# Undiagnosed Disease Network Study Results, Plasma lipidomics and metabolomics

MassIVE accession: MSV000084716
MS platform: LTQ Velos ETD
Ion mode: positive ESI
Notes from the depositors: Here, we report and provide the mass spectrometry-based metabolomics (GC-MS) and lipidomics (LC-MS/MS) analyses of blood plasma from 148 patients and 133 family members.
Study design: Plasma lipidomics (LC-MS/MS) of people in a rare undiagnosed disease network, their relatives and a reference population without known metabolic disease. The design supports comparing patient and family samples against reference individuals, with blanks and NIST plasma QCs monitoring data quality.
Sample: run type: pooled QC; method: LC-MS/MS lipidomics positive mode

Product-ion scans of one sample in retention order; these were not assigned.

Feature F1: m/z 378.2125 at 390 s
weak | 83.0796 85.1183 91.0690 149.0606 169.1063 220.2669 289.1515 295.2681 314.1549 319.2210 332.2255 350.2061
strong | 95.0533 97.0938 99.0500 101.0872 109.1281 111.1193 113.0506 115.1157 123.0638 125.1634 131.1377 137.1198 141.0843 142.1533 155.0641 157.1145 159.1245 171.0674 231.1700 248.1304 318.0977 343.2259 360.3348 361.2199

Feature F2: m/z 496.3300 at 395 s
weak | 105.0903 186.0419 476.3583 479.0398
strong | 104.0880 184.0640 185.0405 477.3404 478.3139

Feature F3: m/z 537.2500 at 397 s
weak | 97.0650 107.0853 123.0799 273.0294 282.0519 293.1378 360.8394 436.8571 453.8593 477.8699
strong | 123.0418 304.9044 322.9147 339.2507 340.2552 419.8533 435.8492 478.8661

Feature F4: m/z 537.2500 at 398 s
weak | 237.1290 277.1815 305.1916 307.2169 323.3047 337.2912 351.1878 363.2244 367.3012 378.8018 379.4145 395.2237 405.3289 409.3895 421.4744 423.2518 437.4323 461.3818 463.3669 502.4109 504.1473 528.3815
strong | 293.1270 339.3398 340.2791 349.3123 407.3020 419.7292 449.2836 477.4419 479.0579 491.3754 501.5194 518.6668 519.4009 520.2831

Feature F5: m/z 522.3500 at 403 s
weak | 104.1070 504.3372 522.3486
strong | 184.0737 185.0773 186.0780

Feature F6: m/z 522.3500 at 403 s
weak | 502.4344
strong | 184.0657 185.0748 186.0623 503.5137 504.3574

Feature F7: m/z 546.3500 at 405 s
weak | 528.3351
strong | 104.1070 105.1102 184.0737 185.0775 186.0781 546.3459

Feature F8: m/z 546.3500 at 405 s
weak | 185.0665 186.0355 526.4084
strong | 184.0712 527.4086 528.3481 529.3471

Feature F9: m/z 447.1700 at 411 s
weak | 99.1068 169.0263 215.1187 216.1801 223.1024 318.2898 403.3112 413.1972 429.3059
strong | 259.0283 272.3187 279.1155 280.0994 335.1370 336.1668 391.1596 392.1318 430.3307 431.2682

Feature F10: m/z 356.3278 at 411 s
weak | 123.1019 165.0776 167.1313 194.2324 195.0992 198.1849 199.0652 205.1864 227.9994 229.2838 239.1066 240.2739 245.2488 253.3031 268.2564 272.2924 279.1176 293.2184 295.3594 297.1128 299.0265 301.2149 303.2814 328.0269 332.9329 347.9614 352.9689
strong | 256.2065 282.2948 296.2690 310.2595 315.2272 320.2651 321.2346 338.2772 339.1702

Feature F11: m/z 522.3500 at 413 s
strong | 104.1070 105.1103 184.0737 185.0773 186.0780 504.3366 522.3464

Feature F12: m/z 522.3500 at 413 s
weak | 185.0643 186.1287 502.3938
strong | 184.0735 503.4195 504.3702

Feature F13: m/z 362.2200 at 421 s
weak | 101.1227 109.1269 111.0747 123.1073 125.1149 151.1824 181.1241 215.0963 231.9939 259.2176 260.2448 270.2680 295.1735 302.2276 303.1013 306.9501 316.2664 326.1980 327.1565
strong | 97.0660 99.0030 113.0409 115.0971 157.0673 344.1519 345.1272

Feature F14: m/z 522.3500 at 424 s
weak | 167.9798 458.4085 468.3920 486.4038
strong | 104.1070 105.1102 184.0737 185.0773 186.0781 461.2051 504.3365 522.3466

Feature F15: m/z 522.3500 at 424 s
weak | 185.1438 186.1043 458.5398 486.5637 502.4413 503.7406 505.3498
strong | 184.0855 461.2654 504.3960

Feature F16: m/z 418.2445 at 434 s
weak | 109.1066 123.1395 153.1896 163.0454 165.1965 177.2153 181.1722 191.2060 283.3114 289.2443 303.3668 305.2180 319.3275 342.6976 357.3342 361.2211 362.0572 373.3667 375.1328 377.3903 384.2265 391.4279
strong | 359.1546 363.2820 383.3154 401.3790 402.2455

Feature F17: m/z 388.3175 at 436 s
weak | 167.1598 194.2205 217.1411 227.1947 270.3259 313.3246 325.2051 328.2962 338.1295 343.3784 353.3094
strong | 255.2460 269.3239 371.2559

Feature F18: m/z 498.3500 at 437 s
weak | 104.1069
strong | 184.0736 185.0771 186.0779

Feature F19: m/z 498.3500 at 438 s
weak | 478.4015
strong | 184.1139 185.0835 186.1012 479.4057 480.3979

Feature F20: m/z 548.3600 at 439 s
strong | 104.1070 105.1102 184.0736 185.0773 186.0782 530.3533 548.3613

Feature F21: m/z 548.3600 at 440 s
weak | 186.0553 528.4335
strong | 184.0540 185.0628 529.3744 530.3521

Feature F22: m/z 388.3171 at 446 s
weak | 169.1766 269.2648 311.2733 325.2191 343.1790 353.2774
strong | 370.3268 371.2148

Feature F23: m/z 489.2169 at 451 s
weak | 471.3587
strong | 377.1060 433.1579

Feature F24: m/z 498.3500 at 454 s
weak | 480.3356
strong | 104.1070 105.1102 184.0737 185.0773 186.0780 498.3464

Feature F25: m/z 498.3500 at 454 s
weak | 104.0775 105.1103 186.0683
strong | 184.0944 185.0791 479.3732 480.3457

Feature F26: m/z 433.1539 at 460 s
weak | 223.0305 244.9442 271.1859 415.2360 416.2643
strong | 215.1301 279.0571 320.9969 335.1357 377.0616

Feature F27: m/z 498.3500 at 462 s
weak | 104.1187 105.1209 186.0808 478.4722
strong | 184.0845 185.0925 479.4201 480.3878

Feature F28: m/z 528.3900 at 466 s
strong | 104.1070 184.0736 510.3835 528.3939

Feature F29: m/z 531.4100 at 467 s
strong | 104.1070 105.1103 184.0738 185.0775 186.0781 513.3961 531.4057

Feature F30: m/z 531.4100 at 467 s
weak | 185.1083 186.1017 511.4603
strong | 184.0954 512.4908 513.4518

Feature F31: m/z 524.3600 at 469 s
weak | 186.1016 504.4875
strong | 184.1183 185.0738 505.4966 506.4331

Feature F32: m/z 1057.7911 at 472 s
weak | 258.1103
strong | 104.1069 184.0736 511.3887 529.3994

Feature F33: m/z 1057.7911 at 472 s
weak | 528.5171 530.4069 543.4246
strong | 511.4284 529.4359 632.5045

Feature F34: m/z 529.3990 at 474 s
weak | 105.1102
strong | 104.1070 184.0736 185.0773 512.3927

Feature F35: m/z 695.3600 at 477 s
weak | 239.0732 307.2857 323.1061 324.1769 391.2216 397.2086 415.0715 435.3111 451.3924 467.2177 507.4936 525.3428 535.2762 549.3344 563.3290 564.1978 581.1755 591.7499 595.4376 618.0329 639.3282 649.4758 658.8510 659.5461 687.4368
strong | 421.2324 521.2801 537.3317 565.3469 607.2883 619.4891 635.4995 637.5150 638.4011 677.5297 686.7729

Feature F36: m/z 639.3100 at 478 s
weak | 337.0247 393.0858 394.0901 395.0919
strong | 526.1841 527.1869 582.2465 583.2495 639.3119

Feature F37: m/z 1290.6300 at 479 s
strong | 369.3240 453.2283 511.4230 543.7191 554.4184 599.3409 629.5116 653.2863 654.4688 659.2972 660.6665 671.5153 674.6221 704.6016 714.1179 751.4438 804.7548 816.6466 850.4731 942.8786 966.7928 971.3513 972.5225 1029.8601 1100.8094 1144.5767 1186.7487 1188.6423 1201.7317 1202.8085 1221.6350 1223.5602 1234.0490 1235.8708 1272.0596 1273.6144

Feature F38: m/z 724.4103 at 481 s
strong | 231.2095 349.2090 353.3312 361.2620 396.2344 435.3473 463.3010 464.4695 466.3837 467.3373 480.3723 522.5903 532.9863 535.1943 538.1744 548.4998 552.3238 581.6450 593.4144 594.4377 621.1982 637.5386 638.4847 647.4907 659.4497 667.7750 671.2216 678.0828 688.5371 689.4565 690.5621 692.6672 705.5057 706.5723 707.4175 715.8203

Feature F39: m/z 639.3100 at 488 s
weak | 393.0868 394.0897 395.0927
strong | 526.1840 527.1866 582.2464 583.2495 639.3120

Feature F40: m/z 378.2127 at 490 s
weak | 109.1090 125.1122 133.0736 151.1810 155.1939 183.2210 191.0929 237.2054 255.2232 276.2192 327.2766 332.2207 348.8272
strong | 97.1196 99.0344 113.0315 115.0655 123.1303 137.1129 139.1803 141.1677 142.1185 157.0550 195.1020 231.1428 248.1819 315.2909 318.2102 319.2539 320.7629 322.3055 342.2480 343.3387 360.2731 361.2163 369.8654
